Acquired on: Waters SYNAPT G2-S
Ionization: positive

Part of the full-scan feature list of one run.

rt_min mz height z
6.60 430.293 1.0e4 1
6.60 317.211 7.4e3 -
6.60 435.198 6.2e3 -
6.60 337.252 5.8e3 -
6.60 453.207 5.8e3 -
6.60 533.233 4.7e3 -
6.60 490.204 3.9e3 -
6.60 145.101 3.5e3 -
6.68 448.304 1.6e4 -
6.68 355.262 1.6e4 -
6.68 437.176 4.2e3 -
6.68 382.258 3.6e3 -
6.68 231.139 3.4e3 -
6.74 373.273 8.7e3 -
6.74 439.192 7.1e3 -
6.74 295.151 4.5e3 -
6.80 314.232 1.1e6 1
6.80 213.146 6.0e3 -
6.80 451.192 5.7e3 -
6.80 153.128 4.9e3 -
6.88 338.232 6.2e4 -
6.88 412.283 2.7e4 1
6.88 219.174 1.9e4 -
6.88 165.091 1.6e4 -
6.88 391.135 1.6e4 -
6.88 326.232 1.1e4 -
6.88 300.159 7.4e3 -
6.88 319.190 3.9e3 -
6.88 353.193 3.4e3 -
6.88 215.104 3.4e3 -
6.94 358.258 3.4e5 1
6.94 441.208 2.8e4 1
6.94 369.151 1.8e4 -
6.94 257.226 1.2e4 -
6.94 453.172 1.0e4 -
6.94 485.234 1.0e4 -
6.94 386.288 8.9e3 -
6.94 384.273 6.8e3 -
6.94 321.167 4.8e3 -
6.94 265.178 4.3e3 -
6.94 323.183 3.8e3 -
6.94 519.294 3.5e3 -
6.94 189.164 3.4e3 -
7.02 209.117 1.4e5 -
7.02 467.151 1.4e5 -
7.02 414.299 1.2e5 1
7.02 233.190 1.4e4 -
7.02 261.109 1.3e4 -
7.02 251.127 1.3e4 -
7.02 393.151 6.1e3 -
7.02 339.267 6.1e3 -
7.02 465.245 4.1e3 -
7.02 161.132 3.2e3 -
7.08 328.248 6.4e5 -
7.08 255.210 5.8e4 -
7.08 437.213 2.5e4 1
7.08 340.247 1.7e4 -
7.08 479.223 7.4e3 -
7.08 203.179 4.3e3 -
7.08 291.157 4.2e3 -
7.08 199.148 3.8e3 -
7.08 215.179 3.7e3 -
7.16 353.246 4.4e3 -
7.16 395.167 4.1e3 -
7.16 325.161 3.7e3 -
7.16 479.272 3.7e3 -
7.22 163.148 4.0e3 -
7.28 355.262 2.2e4 1
7.28 513.265 1.1e4 -
7.28 373.272 8.2e3 -
7.28 443.223 4.2e3 -
7.36 342.263 2.9e4 1
7.36 591.311 9.1e3 -
7.41 288.289 1.5e4 1
7.41 357.278 1.1e4 -
7.49 419.202 4.2e3 -
7.55 368.278 1.5e4 -
7.63 449.250 6.7e3 1
7.63 493.275 3.5e3 1
7.69 209.118 2.7e5 -
7.69 268.264 4.4e3 -
7.96 316.320 9.7e4 -
7.96 100.957 3.4e3 -
8.21 359.239 1.8e4 -
8.29 332.331 7.8e3 -
8.29 139.988 7.0e3 -
8.48 617.366 3.2e3 -
8.68 365.135 4.6e4 -
8.76 654.381 2.5e4 -
8.76 623.377 2.1e4 -
8.76 335.125 1.7e4 -
8.76 600.669 1.5e4 -
8.82 536.643 8.9e4 -
8.82 566.328 6.5e4 -
8.82 556.643 6.1e4 -
8.82 815.484 5.3e4 -
8.82 541.968 5.1e4 -
8.82 801.458 4.5e4 -
8.82 580.669 4.3e4 -
8.82 527.293 2.7e4 -
8.82 749.444 2.1e4 1
8.82 579.352 1.7e4 -
8.82 757.432 1.7e4 2
8.82 746.966 1.0e4 -
8.90 661.393 1.5e5 -
8.90 683.405 1.2e5 -
8.90 669.380 8.5e4 -
8.90 691.393 7.5e4 -
8.90 647.366 6.5e4 -
8.90 705.419 6.2e4 2
8.90 617.367 4.3e4 2
8.90 713.405 4.2e4 2
8.90 640.381 3.0e4 -
8.90 637.403 2.8e4 -
8.90 727.432 2.6e4 2
8.90 735.418 1.9e4 2
8.90 614.889 1.8e4 -
8.90 724.954 1.2e4 2
8.90 667.403 1.2e4 -
8.90 655.353 1.2e4 -
8.90 626.354 8.7e3 -
8.96 573.340 6.0e4 1
8.96 529.314 4.6e4 2
8.96 559.314 3.8e4 -
8.96 596.352 1.0e4 -
8.96 604.342 8.7e3 -
8.96 585.341 3.7e3 -
9.04 815.509 1.5e5 -
9.04 771.483 1.0e5 1
9.04 463.273 3.4e4 -
9.04 485.288 1.1e4 2
9.04 712.426 6.9e3 -
9.10 683.431 1.3e5 -
9.10 727.457 5.9e4 1
9.10 743.430 2.5e4 -
9.10 722.501 1.4e4 -
9.10 668.397 5.4e3 1
9.10 646.386 4.6e3 -
9.10 624.372 4.5e3 -
9.16 419.275 2.0e4 -
9.16 463.301 1.9e4 -
9.16 551.352 1.4e4 -
9.24 350.265 1.1e4 -
9.44 341.265 2.9e4 1
9.44 297.239 2.2e4 -
9.44 385.291 1.6e4 -
9.44 429.317 9.7e3 -
9.44 491.296 5.1e3 -
9.44 443.333 3.9e3 1
9.58 170.096 6.7e3 -
9.58 327.229 6.3e3 -
9.58 373.232 3.2e3 -
9.63 311.255 7.2e4 1
9.63 355.281 2.1e4 1
9.63 256.263 1.2e4 -
9.71 282.279 8.7e3 -
9.71 399.307 7.1e3 -
9.77 282.221 5.8e3 -
9.77 144.102 4.9e3 -
9.91 325.271 1.5e4 1
9.91 550.626 8.0e3 -
9.99 369.297 1.7e4 1
9.99 413.323 1.2e4 -
9.99 457.348 6.4e3 -
10.18 217.105 4.0e3 1
10.57 413.265 1.3e4 1
10.57 429.238 1.2e4 1
10.71 173.078 4.1e3 -
10.84 610.182 9.1e3 1
10.84 631.111 5.8e3 1
11.39 701.406 5.4e3 -
11.64 229.141 3.6e3 -
12.78 557.092 1.1e4 -
13.17 124.087 2.1e4 1
13.17 102.128 5.9e3 -
13.25 103.956 7.5e3 -
13.25 105.954 3.9e3 -
13.25 144.982 3.8e3 -
13.31 258.899 1.0e4 -
13.31 274.872 4.9e3 -
13.31 128.143 3.1e3 -
13.37 230.140 1.1e4 -
13.37 158.962 6.4e3 -
13.37 194.117 5.0e3 -
13.37 125.082 4.1e3 -
13.37 165.114 4.0e3 -
13.45 139.988 4.5e4 -
13.51 184.885 4.8e3 -
13.64 113.964 2.4e4 -
13.64 141.959 8.9e3 -
13.78 137.988 2.1e4 1
13.78 190.933 8.5e3 -
13.78 142.966 3.8e3 -
13.83 126.972 5.5e3 -
13.83 218.928 4.5e3 -
13.91 112.956 4.1e3 -
13.91 117.935 3.9e3 -
13.91 130.966 3.9e3 -
13.97 159.957 4.1e3 -
